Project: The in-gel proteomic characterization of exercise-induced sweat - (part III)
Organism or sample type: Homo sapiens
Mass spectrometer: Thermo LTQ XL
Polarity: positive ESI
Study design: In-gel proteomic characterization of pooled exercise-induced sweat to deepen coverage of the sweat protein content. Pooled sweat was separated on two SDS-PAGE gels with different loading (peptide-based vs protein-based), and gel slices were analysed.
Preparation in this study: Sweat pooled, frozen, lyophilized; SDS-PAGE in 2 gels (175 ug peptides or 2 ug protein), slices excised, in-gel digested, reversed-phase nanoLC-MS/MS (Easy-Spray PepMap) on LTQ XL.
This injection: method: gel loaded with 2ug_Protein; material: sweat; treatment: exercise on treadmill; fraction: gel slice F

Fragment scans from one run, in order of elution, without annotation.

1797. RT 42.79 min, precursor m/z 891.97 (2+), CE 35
m/z 355.14|35;454.35|41;579.26|77;583.36|37;597.39|47;678.29|101;696.46|300;728.50|58;770.92|446;771.64|23;1087.61|999;1186.70|197;1372.91|25

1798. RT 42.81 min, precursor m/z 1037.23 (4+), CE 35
m/z 855.05|30;889.85|25;901.37|44;905.86|418;940.55|24;952.28|29;956.67|291;981.15|26;992.57|31;997.18|608;1021.54|28;1134.05|46;1139.48|58;1140.14|59;1167.56|25;1185.83|43;1186.46|30;1201.70|64;1206.90|158;1207.51|999;1275.18|44;1328.93|40

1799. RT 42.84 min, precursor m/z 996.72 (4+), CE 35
m/z 850.67|34;855.09|51;875.97|27;889.86|52;892.30|33;901.36|61;905.85|605;952.11|51;956.64|482;981.19|29;1134.04|59;1139.41|53;1140.03|70;1182.41|29;1186.00|62;1201.36|62;1207.43|999;1275.02|23

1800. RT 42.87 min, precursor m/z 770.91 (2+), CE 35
m/z 355.26|85;367.11|26;426.37|101;454.32|161;544.54|46;728.46|83;753.28|23;813.45|40;1087.68|999;1088.72|39;1186.71|74;1372.82|28

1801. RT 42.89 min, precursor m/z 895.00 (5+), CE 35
m/z 697.39|259;698.48|276;772.86|762;773.61|717;829.77|285;837.57|234;862.25|618;876.32|347;877.14|409;877.97|250;905.67|999;946.22|215;996.93|196;1037.54|249;1087.75|191;1088.63|228;1089.69|884;1090.67|713;1091.59|577;1092.56|275;1189.06|208;1204.42|201

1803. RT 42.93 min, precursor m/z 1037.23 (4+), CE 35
m/z 889.78|27;901.56|30;905.82|347;952.26|27;956.66|231;996.63|44;997.25|516;1133.92|35;1139.46|74;1140.11|32;1167.39|22;1186.11|63;1201.41|60;1207.42|999;1274.98|39;1329.26|27

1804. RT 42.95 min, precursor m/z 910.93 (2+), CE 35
m/z 525.25|322;550.27|141;688.40|306;710.39|523;728.47|342;789.88|141;823.49|359;851.32|273;859.16|153;880.16|146;889.36|133;893.05|477;894.13|215;952.61|486;980.24|160;1075.56|253;1093.43|408;1101.19|243;1115.57|999;1125.59|135;1278.68|920;1349.66|693

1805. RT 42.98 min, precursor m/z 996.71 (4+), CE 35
m/z 850.75|59;855.01|72;875.87|52;889.90|59;896.83|32;901.49|82;905.87|999;940.69|48;952.20|75;956.70|711;979.00|43;980.95|45;1134.31|39;1139.80|207;1181.63|42;1182.27|41;1186.03|100;1201.12|87;1201.74|72;1207.16|914;1207.81|686;1274.99|45

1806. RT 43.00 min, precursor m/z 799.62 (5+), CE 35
m/z 662.18|362;671.04|372;705.75|508;749.13|529;766.18|626;783.71|263;787.57|330;850.26|406;900.93|289;907.22|575;926.91|386;931.39|978;935.82|999;971.40|279;972.20|480;992.79|567;1055.71|541;1056.51|248;1141.64|282;1142.38|675;1149.01|895;1149.74|244

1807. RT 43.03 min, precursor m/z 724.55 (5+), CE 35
m/z 528.14|42;642.49|51;660.76|35;676.92|33;680.42|60;684.48|39;687.23|41;693.06|61;706.62|96;707.48|56;715.11|45;715.88|45;744.01|55;790.11|65;825.64|99;839.63|59;850.87|221;855.03|999;855.96|51;904.20|124;985.55|70;986.42|34

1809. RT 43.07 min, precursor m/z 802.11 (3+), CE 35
m/z 294.99|153;462.24|281;509.06|164;565.53|128;660.72|106;704.41|581;706.37|115;729.64|187;786.21|310;841.49|194;850.05|374;850.67|326;907.07|279;935.16|999;935.79|847;972.33|168;990.57|273;991.25|173;999.20|527;999.80|284;1055.69|527;1056.33|431

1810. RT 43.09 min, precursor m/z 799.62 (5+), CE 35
m/z 662.15|198;671.01|222;705.37|256;749.11|228;761.65|367;766.27|784;781.49|276;787.36|226;850.07|212;900.73|209;906.23|232;906.92|999;926.73|212;931.23|693;935.84|364;971.43|342;972.16|423;992.76|266;1055.82|574;1141.82|709;1148.50|380;1149.28|492

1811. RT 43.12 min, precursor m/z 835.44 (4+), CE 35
m/z 596.52|223;605.68|234;653.19|273;758.47|934;759.65|643;765.50|999;780.18|603;802.75|430;803.46|480;816.76|282;817.74|330;820.14|279;821.63|246;822.31|994;855.17|401;932.60|353;951.53|270;1008.80|841;1045.59|301;1065.48|446;1282.51|235;1291.21|329

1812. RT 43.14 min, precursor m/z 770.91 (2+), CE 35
m/z 355.10|87;426.19|96;454.23|205;544.49|31;639.37|32;728.36|144;734.49|22;735.44|34;751.51|39;752.48|287;753.54|133;813.45|62;1087.70|999;1088.66|43;1186.76|72

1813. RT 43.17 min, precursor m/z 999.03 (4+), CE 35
m/z 462.40|31;921.76|36;970.09|30;974.75|33;980.95|52;981.71|72;1093.31|34;1169.93|29;1182.67|37;1183.43|40;1241.57|46;1247.22|137;1247.85|126;1253.23|977;1253.85|999;1254.90|28;1278.35|36;1440.01|32;1478.12|31;1518.97|31;1520.00|36;1582.71|36

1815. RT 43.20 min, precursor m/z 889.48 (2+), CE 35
m/z 359.37|230;563.38|303;723.50|915;752.33|167;794.49|999;853.34|214;871.54|382;907.76|220;966.48|533;984.45|331;1008.83|503;1037.47|381;1055.49|520;1121.78|207;1192.92|286;1215.54|275;1291.90|207;1362.58|251;1401.72|201;1419.68|879;1532.66|872;1603.77|245

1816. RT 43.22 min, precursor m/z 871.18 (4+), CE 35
m/z 544.54|756;728.52|130;760.33|56;766.36|257;799.36|790;800.70|68;835.40|137;843.48|98;852.95|134;853.58|359;854.54|79;971.50|139;972.12|135;1055.84|308;1079.29|52;1087.63|786;1088.67|241;1090.20|62;1133.92|68;1148.87|498;1198.06|606;1198.75|999

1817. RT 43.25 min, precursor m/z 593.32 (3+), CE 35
m/z 246.23|398;359.28|544;416.29|629;483.83|809;492.73|237;504.96|249;528.22|492;563.36|391;568.31|281;710.48|696;723.44|999;724.50|195;758.11|179;767.12|681;770.43|394;780.59|267;789.74|365;793.93|244;794.60|937;795.65|224;802.55|449;853.39|285

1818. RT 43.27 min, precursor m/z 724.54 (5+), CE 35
m/z 365.13|175;366.12|136;367.21|45;399.28|36;460.99|30;473.36|32;479.25|50;528.05|41;549.67|37;615.27|47;616.43|46;633.45|68;684.39|32;689.38|122;690.42|32;706.46|337;707.44|999;708.43|206;715.21|73;825.74|34;854.89|168;904.10|68

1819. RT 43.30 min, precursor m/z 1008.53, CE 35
m/z 365.18|45;546.46|60;632.26|101;706.40|59;745.37|95;816.62|67;834.29|40;836.68|61;873.51|42;899.68|40;917.62|200;929.62|40;932.54|61;944.54|158;947.54|46;951.26|96;964.63|999;973.73|70;974.62|42;989.95|79;990.63|193;991.59|199

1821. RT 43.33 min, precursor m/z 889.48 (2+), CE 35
m/z 359.21|192;416.33|178;563.55|234;723.44|999;752.43|152;794.49|990;853.41|158;871.55|317;907.60|242;966.48|579;984.41|321;1008.69|516;1037.50|367;1055.50|582;1121.70|206;1192.78|312;1215.70|242;1291.76|155;1362.73|264;1419.73|833;1532.59|902;1603.86|223

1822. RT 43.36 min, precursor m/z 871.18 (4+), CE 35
m/z 544.46|494;728.54|84;756.88|48;766.26|220;799.36|518;800.83|84;843.54|68;850.05|37;852.73|44;853.49|70;971.37|129;972.13|80;1055.52|103;1056.19|86;1079.28|50;1087.66|575;1088.68|147;1112.85|38;1133.74|44;1148.86|380;1198.43|999;1199.40|88

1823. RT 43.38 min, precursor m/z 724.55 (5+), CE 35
m/z 366.15|64;629.34|79;642.55|73;681.07|62;687.06|118;702.71|54;706.39|193;707.44|330;708.41|89;715.23|51;744.18|239;790.25|199;825.66|162;839.72|129;850.75|280;855.04|999;903.98|212;904.78|210;906.88|75;971.71|118;985.83|343;986.81|51

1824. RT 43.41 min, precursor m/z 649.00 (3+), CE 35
m/z 485.50|72;535.10|42;558.88|230;584.45|68;590.32|971;591.67|59;615.32|74;628.73|81;629.69|46;630.50|139;631.29|76;637.20|639;670.95|40;680.07|105;737.41|607;784.01|69;793.94|999;794.66|74;850.67|249;861.21|58;894.01|696;942.73|48

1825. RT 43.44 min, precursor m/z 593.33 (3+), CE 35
m/z 246.09|332;359.37|484;416.50|472;479.10|207;483.73|687;492.77|215;504.81|260;528.22|499;544.51|323;563.47|491;568.25|228;574.68|267;575.29|378;576.10|240;710.39|488;723.48|992;728.53|211;766.82|634;770.45|376;780.40|216;794.48|999;802.32|453

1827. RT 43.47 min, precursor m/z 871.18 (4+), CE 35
m/z 544.37|340;545.03|100;728.43|82;760.34|36;766.33|191;799.35|539;800.68|91;843.51|58;850.24|37;853.51|65;971.74|148;1055.57|102;1056.19|85;1078.94|39;1087.11|58;1087.73|423;1088.71|147;1112.89|40;1134.04|48;1148.58|194;1149.36|134;1198.49|999

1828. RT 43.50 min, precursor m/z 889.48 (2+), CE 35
m/z 359.29|236;416.31|165;563.37|263;723.42|809;752.34|175;794.45|999;853.32|183;871.48|337;907.62|234;948.44|173;966.48|380;984.49|171;1008.64|465;1037.51|325;1055.48|363;1121.68|178;1192.77|233;1215.63|164;1362.61|184;1419.64|454;1532.74|426;1533.71|160

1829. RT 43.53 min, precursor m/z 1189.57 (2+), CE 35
m/z 493.19|170;622.37|224;849.52|480;908.52|403;926.43|204;977.49|331;1022.46|194;1039.54|324;1122.46|203;1123.51|169;1124.52|416;1140.54|223;1171.78|448;1238.66|654;1339.72|899;1401.79|258;1435.87|181;1452.78|999;1453.87|343;1529.69|199;1565.90|164;1756.82|237

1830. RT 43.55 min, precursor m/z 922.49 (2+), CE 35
m/z 501.34|524;615.41|999;714.49|391;843.60|543;852.51|209;870.57|380;904.52|230;905.34|271;912.99|212;974.52|853;975.57|355;1087.68|303;1130.60|220;1202.62|588;1203.70|210;1211.63|212;1229.54|558;1230.51|295;1343.59|476;1372.76|351;1459.74|404;1640.68|210

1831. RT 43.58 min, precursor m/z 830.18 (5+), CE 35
m/z 765.52|34;797.87|115;812.45|22;905.89|999;946.41|41;956.74|29;997.17|36

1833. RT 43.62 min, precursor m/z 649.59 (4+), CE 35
m/z 485.03|146;535.39|250;559.21|177;562.80|206;567.67|318;585.75|197;590.49|509;591.14|999;633.84|176;637.14|458;637.86|441;727.71|144;736.64|980;737.74|427;738.38|150;792.33|181;794.31|853;795.10|442;801.21|633;850.77|353;894.64|774;896.60|251

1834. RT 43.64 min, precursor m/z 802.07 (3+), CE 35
m/z 469.37|287;547.78|356;597.35|228;604.47|295;632.92|225;667.54|172;676.38|191;724.05|999;732.82|395;783.83|162;790.44|217;792.70|312;904.53|278;935.11|160;939.68|210;940.58|764;959.74|182;968.72|468;1042.10|420;1106.60|163;1115.84|517;1197.72|156

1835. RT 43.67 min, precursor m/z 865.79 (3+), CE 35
m/z 726.42|62;732.41|105;783.48|68;789.59|266;795.35|999;795.98|278;833.46|65;850.60|88;851.39|68;854.02|83;854.67|89;932.57|59;935.55|94;936.38|88;968.11|70;968.82|102;1024.82|104;1066.65|97;1123.91|281;1124.72|107;1170.69|74;1192.68|180

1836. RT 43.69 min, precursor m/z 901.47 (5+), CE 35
m/z 846.59|89;850.99|190;853.84|120;858.39|309;870.97|92;875.22|197;878.66|156;879.55|169;882.15|326;883.42|81;886.65|109;889.37|84;961.56|215;968.33|97;996.66|83;1000.93|129;1033.55|141;1061.91|333;1090.22|999;1110.40|179;1138.17|120;1144.27|151

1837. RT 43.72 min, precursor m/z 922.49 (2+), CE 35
m/z 501.43|516;615.44|866;714.48|402;757.43|241;807.54|307;843.48|687;852.48|202;870.43|556;891.69|293;903.81|325;904.66|370;974.56|999;1001.58|260;1087.66|411;1202.10|233;1202.81|593;1211.50|268;1229.61|557;1343.70|450;1372.70|360;1459.79|479;1640.72|351

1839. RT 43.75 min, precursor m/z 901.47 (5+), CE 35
m/z 846.58|139;853.98|130;855.17|204;858.43|270;875.23|210;877.98|97;878.86|240;879.73|100;882.22|302;883.37|119;885.68|170;887.77|115;961.51|255;968.51|118;1000.82|138;1033.72|178;1053.37|98;1062.05|304;1090.21|999;1110.56|209;1138.33|210;1144.15|222

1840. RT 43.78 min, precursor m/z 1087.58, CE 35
m/z 368.28|51;393.00|27;453.31|23;463.79|31;481.22|90;489.36|23;560.31|36;564.38|39;582.40|34;596.27|25;599.25|36;710.53|46;727.57|188;728.46|999;822.56|26;840.61|173;843.61|52;923.55|32;941.59|69;1068.86|24;1069.64|130;1070.69|31

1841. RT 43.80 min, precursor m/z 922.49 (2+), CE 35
m/z 501.40|460;615.37|899;714.57|344;757.47|232;807.54|411;843.52|718;849.14|316;870.37|559;900.39|297;904.38|477;905.32|235;974.53|999;1001.55|234;1087.53|325;1130.53|218;1202.66|523;1211.58|272;1229.63|671;1343.63|533;1372.76|412;1459.72|534;1640.82|436

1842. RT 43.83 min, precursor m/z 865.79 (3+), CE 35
m/z 661.53|43;732.44|43;789.49|136;795.61|999;832.97|42;847.70|43;848.52|60;850.63|49;851.57|38;854.71|80;896.50|49;935.64|64;936.55|47;968.27|41;968.95|69;1024.71|37;1025.33|66;1066.81|90;1123.64|85;1124.56|141;1192.47|89;1193.40|62

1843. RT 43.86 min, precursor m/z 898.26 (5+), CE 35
m/z 416.30|57;544.59|350;728.46|85;746.84|92;747.51|58;754.11|301;771.25|167;794.88|97;803.65|999;804.60|100;854.19|79;876.16|90;878.28|91;1086.32|201;1087.63|975;1088.71|407;1089.67|85;1152.62|146;1153.61|89;1186.59|64;1605.74|131;1606.83|120

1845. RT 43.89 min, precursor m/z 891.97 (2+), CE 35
m/z 355.18|35;426.33|23;454.38|43;579.22|83;583.36|47;597.34|63;678.29|117;679.35|25;696.33|348;697.35|75;728.48|65;771.21|628;1087.64|999;1088.66|349;1186.69|175;1187.76|64;1372.69|33

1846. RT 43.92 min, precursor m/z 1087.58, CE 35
m/z 360.13|31;368.21|61;453.41|37;481.38|135;489.41|22;560.36|35;564.44|37;582.27|28;596.39|23;599.33|41;710.32|64;727.51|169;728.52|999;822.55|21;823.52|32;840.55|172;843.51|67;923.54|30;941.51|75;959.43|32;1069.62|127;1070.68|50

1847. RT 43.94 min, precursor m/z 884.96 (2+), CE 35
m/z 416.34|140;568.31|188;586.26|240;714.45|255;752.36|261;753.51|212;770.39|536;785.60|114;817.41|152;852.92|97;853.67|110;866.57|105;867.40|128;966.36|82;999.52|999;1055.49|188;1112.63|118;1183.61|829;1225.17|94;1353.49|105;1523.73|81;1594.70|110

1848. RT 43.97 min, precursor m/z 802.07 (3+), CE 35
m/z 469.35|344;547.99|366;597.43|258;604.43|127;632.97|153;724.04|527;733.09|205;790.15|182;895.68|123;904.21|420;935.09|154;939.64|296;940.64|226;959.44|172;968.35|817;999.42|119;1041.82|441;1055.97|126;1106.59|307;1115.09|880;1115.71|999;1196.71|134

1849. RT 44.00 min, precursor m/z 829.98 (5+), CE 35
m/z 765.49|32;797.67|67;811.57|42;812.61|31;905.73|999;906.86|21;946.46|63;956.87|23;962.95|24;997.03|48

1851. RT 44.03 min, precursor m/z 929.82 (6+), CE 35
m/z 758.48|478;853.93|259;858.46|324;882.07|319;896.40|255;899.80|225;903.39|580;907.01|999;910.77|300;911.72|249;915.15|257;968.28|376;998.89|546;1110.48|518;1133.38|336;1138.15|534;1144.21|371;1161.51|265;1182.01|223;1200.63|393;1220.14|258;1296.62|227

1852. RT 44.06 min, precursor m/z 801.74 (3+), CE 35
m/z 322.32|69;469.31|260;547.83|202;580.37|79;597.35|144;604.56|117;632.96|91;710.35|52;724.06|285;732.98|97;790.19|100;895.75|66;904.15|282;939.61|245;959.06|72;959.78|50;968.22|587;1041.74|336;1106.41|221;1115.08|999;1115.69|531;1196.70|86

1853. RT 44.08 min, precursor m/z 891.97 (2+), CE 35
m/z 355.15|50;426.22|23;454.29|64;537.36|21;579.26|90;583.37|54;597.36|75;668.31|25;678.32|125;679.39|21;696.39|403;697.40|74;728.53|71;771.21|722;772.36|24;1087.06|67;1087.67|999;1088.63|459;1186.63|208;1187.79|81;1372.76|39;1373.83|21

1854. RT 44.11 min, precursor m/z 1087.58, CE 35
m/z 360.15|23;368.26|47;453.34|29;481.38|115;489.24|27;560.41|31;564.43|39;582.40|36;599.39|33;710.43|67;727.56|180;728.53|999;823.50|34;840.51|145;843.58|43;923.45|34;941.49|96;959.71|24;1069.04|28;1069.75|92;1070.76|28

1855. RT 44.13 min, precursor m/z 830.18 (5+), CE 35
m/z 765.24|33;797.81|171;798.99|23;811.43|48;812.51|58;818.58|38;820.03|27;905.76|999;906.56|31;909.86|20;946.22|36;956.53|46;997.11|43

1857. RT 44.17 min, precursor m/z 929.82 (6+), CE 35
m/z 758.58|537;854.11|335;858.58|599;882.17|271;896.60|276;903.43|608;907.10|999;910.98|329;915.58|260;961.04|380;968.49|365;998.92|423;1110.56|295;1133.57|614;1138.04|305;1138.76|404;1144.28|368;1161.78|287;1181.97|297;1200.64|294;1205.27|846;1296.86|307

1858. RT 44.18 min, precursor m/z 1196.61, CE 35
m/z 452.24|39;469.30|27;580.36|21;597.44|26;675.50|22;676.43|28;692.76|22;693.50|32;710.52|999;808.54|24;825.52|46;922.47|30;1052.71|31;1121.71|34;1131.62|40;1148.71|29;1160.64|38;1161.68|89;1162.69|31;1166.84|42;1178.67|479;1179.67|472

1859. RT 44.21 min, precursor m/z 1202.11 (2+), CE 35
m/z 481.23|111;580.34|257;710.47|315;895.44|79;939.61|86;1023.60|96;1052.60|81;1094.54|101;1139.67|92;1184.67|98;1309.79|151;1380.83|151;1491.89|88;1508.89|107;1655.95|83;1693.90|190;1694.92|90;1807.01|135;1823.99|999;1825.02|631;1923.09|175;1924.21|140

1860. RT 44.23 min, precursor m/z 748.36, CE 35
m/z 237.23|40;348.22|48;405.38|86;463.21|64;481.18|94;504.51|61;520.26|50;532.33|61;534.30|298;535.40|39;552.44|76;562.25|99;580.29|557;603.28|554;619.35|70;631.31|999;633.40|59;649.48|486;702.42|405;703.44|55;720.47|547;730.35|695

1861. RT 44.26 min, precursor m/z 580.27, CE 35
m/z 209.16|40;220.18|29;237.16|258;334.14|55;336.22|119;348.24|92;352.16|121;366.22|48;435.24|54;436.26|26;451.25|140;463.25|319;465.22|39;481.22|524;493.32|64;509.41|49;534.27|198;535.24|120;545.33|24;552.31|999;562.24|459;563.29|49

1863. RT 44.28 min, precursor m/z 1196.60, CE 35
m/z 452.35|35;469.22|30;580.44|23;597.57|28;675.38|25;676.38|29;693.43|42;710.50|999;807.59|23;825.55|41;857.41|22;922.56|33;1052.62|36;1121.86|26;1131.62|38;1148.67|33;1160.68|49;1161.68|72;1162.68|27;1166.86|35;1178.64|486;1179.62|510

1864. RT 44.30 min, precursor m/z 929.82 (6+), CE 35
m/z 758.48|854;853.99|450;858.55|733;882.27|384;896.63|271;903.51|584;907.09|999;910.96|317;915.36|281;943.63|276;960.75|785;968.38|329;998.95|639;1110.52|383;1133.74|503;1138.28|725;1144.34|708;1161.75|350;1182.03|394;1183.54|362;1200.85|524;1205.30|988

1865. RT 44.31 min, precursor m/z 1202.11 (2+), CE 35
m/z 481.25|124;580.39|231;710.50|303;939.56|90;1023.56|91;1094.58|103;1139.74|86;1179.62|81;1184.91|108;1309.81|131;1380.78|168;1381.84|83;1508.89|95;1655.93|94;1693.85|154;1694.83|102;1807.01|122;1807.99|86;1823.99|999;1825.01|757;1923.14|161;1924.14|142

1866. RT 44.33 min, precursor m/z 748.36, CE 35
m/z 237.23|39;306.18|41;348.19|61;405.23|94;463.34|68;481.39|98;504.36|68;532.19|58;534.21|324;552.30|69;562.16|82;580.31|575;603.37|567;619.43|78;631.37|999;633.46|77;649.43|489;677.51|38;702.40|385;703.41|59;720.41|530;730.42|816

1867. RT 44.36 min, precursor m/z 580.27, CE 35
m/z 209.25|40;220.19|26;237.07|255;334.22|55;336.21|127;348.22|90;352.19|120;366.17|42;435.34|53;443.30|21;451.29|100;463.16|318;465.27|38;481.20|524;493.35|66;509.33|49;534.32|202;535.31|112;545.21|25;552.31|999;562.29|475;563.27|44

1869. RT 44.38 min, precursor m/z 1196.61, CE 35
m/z 452.31|32;469.41|22;597.38|31;675.54|29;692.58|23;693.48|41;710.47|999;808.51|22;825.53|40;922.56|29;1052.66|35;1121.70|32;1131.61|34;1148.67|23;1154.60|21;1160.61|40;1161.63|90;1162.60|29;1166.76|40;1178.68|479;1179.66|488

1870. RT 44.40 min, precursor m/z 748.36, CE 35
m/z 237.14|42;306.20|44;348.13|42;405.28|126;463.23|62;481.27|114;504.39|72;532.44|54;534.32|337;552.30|83;562.37|102;580.31|770;603.41|564;619.48|67;631.26|999;633.47|61;649.33|527;677.40|44;702.38|395;703.42|54;720.35|601;730.40|714

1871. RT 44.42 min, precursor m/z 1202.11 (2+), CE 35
m/z 481.26|110;580.29|245;710.49|299;939.51|82;1023.50|93;1052.61|81;1094.53|105;1139.70|89;1179.59|101;1184.83|99;1309.81|141;1380.73|164;1381.74|83;1508.91|89;1655.94|96;1693.79|151;1694.89|78;1807.03|112;1824.06|999;1825.05|644;1923.14|153;1924.13|97
